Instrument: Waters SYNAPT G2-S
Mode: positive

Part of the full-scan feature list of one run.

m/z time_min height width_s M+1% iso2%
212.1650 0.39 4.8e2 29 - -
517.3517 0.39 3.9e2 34 - -
815.6562 0.45 1.1e3 17 - -
116.8911 0.45 5.5e2 49 - -
252.1683 0.45 5.3e2 17 - -
652.4111 0.53 4.0e2 41 - -
382.2557 0.59 9.3e2 41 - -
827.6391 0.59 8.9e2 29 - -
763.2061 0.59 7.0e2 49 - -
677.4599 0.59 6.5e2 32 - -
750.5653 0.59 6.0e2 29 - -
201.9339 0.59 5.9e2 58 - -
776.5723 0.59 4.7e2 49 - -
504.1053 0.65 7.9e2 46 - -
841.6475 0.65 7.8e2 32 - -
773.5731 0.65 6.8e2 41 - -
294.9291 0.65 4.1e2 46 - -
740.4581 0.65 3.5e2 24 - -
732.5401 0.73 6.9e2 25 - -
307.1976 0.73 6.3e2 32 - -
221.0854 0.73 5.6e2 25 - -
400.9844 0.73 3.1e2 17 - -
813.6268 0.79 9.5e2 44 - -
837.5966 0.79 7.1e2 46 - -
777.5708 0.79 5.4e2 49 - -
696.6412 0.79 5.1e2 25 - -
481.6220 0.79 4.7e2 46 - -
468.5809 0.79 4.5e2 25 - -
416.0348 0.79 4.5e2 36 - -
812.5941 0.79 4.4e2 25 - -
410.2798 0.79 4.0e2 29 - -
753.2375 0.79 3.9e2 34 - -
823.7536 0.79 3.0e2 44 - -
688.1974 0.87 2.4e3 44 - -
846.7090 0.87 1.1e3 36 - -
837.2271 0.87 8.0e2 49 61 -
311.2028 0.87 6.1e2 24 - -
804.6428 0.87 5.0e2 34 - -
308.1868 0.93 9.4e2 20 - -
509.3613 0.93 5.7e2 37 - -
782.1569 0.93 5.7e2 46 - -
182.1922 0.93 4.0e2 16 - -
351.1403 0.93 3.7e2 32 - -
829.6695 1.01 1.4e3 34 - -
629.3154 1.01 6.3e2 58 - -
761.6049 1.01 5.2e2 44 - -
266.9994 1.01 5.0e2 32 - -
280.1897 1.01 4.8e2 37 - -
380.2925 1.01 4.8e2 44 - -
211.0069 1.01 4.7e2 32 - -
799.6078 1.01 3.9e2 17 - -
369.4264 1.01 3.6e2 17 - -
805.4132 1.01 3.1e2 29 - -
841.6711 1.07 1.7e3 46 - -
731.1345 1.07 1.5e3 62 - -
816.6587 1.07 8.3e2 36 - -
847.6943 1.07 5.6e2 41 - -
381.1083 1.07 5.6e2 36 - -
840.6373 1.07 5.5e2 24 - -
669.6164 1.07 5.2e2 20 - -
342.0182 1.07 5.1e2 16 - -
819.6680 1.07 4.7e2 29 - -
751.2385 1.13 1.7e3 34 - -
395.1650 1.13 9.8e2 20 - -
383.2506 1.13 5.6e2 46 - -
313.3191 1.13 5.1e2 34 - -
337.2733 1.35 1.0e4 17 - -
133.1001 1.35 8.8e3 26 - -
133.0644 1.35 5.6e3 17 - -
473.3210 1.35 5.4e3 42 - -
221.0811 1.35 4.7e3 22 - -
105.0699 1.41 1.2e4 18 - -
239.1483 1.41 1.0e4 17 - -
327.2002 1.41 9.5e3 21 - -
426.3357 1.41 7.5e3 21 - -
455.3126 1.50 1.0e4 30 - -
383.2938 1.50 9.3e3 30 - -
439.3200 1.50 9.2e3 26 - -
424.3205 1.50 6.7e3 21 - -
440.3184 1.50 6.6e3 21 - -
456.3474 1.50 6.0e3 18 - -
444.3464 1.50 4.7e3 21 - -
363.3046 1.56 1.0e4 44 - -
471.3085 1.56 9.2e3 25 - -
489.3177 1.56 8.4e3 30 - -
453.2985 1.56 7.3e3 21 - -
431.3138 1.56 7.0e3 44 - -
457.3300 1.56 6.4e3 26 - -
425.3034 1.56 6.1e3 34 - -
441.2960 1.56 3.1e3 34 - -
442.3302 1.62 1.2e4 16 - -
472.3405 1.62 1.0e4 25 - -
441.3309 1.62 6.0e3 21 - -
271.2051 1.62 4.9e3 52 - -
268.1442 1.62 3.8e3 18 - -
447.3084 1.70 8.7e3 12 - -
427.3184 1.70 5.5e3 39 - -
429.2976 1.70 5.2e3 30 - -
415.3197 1.77 1.2e4 27 - -
411.2876 1.77 4.4e3 30 - -
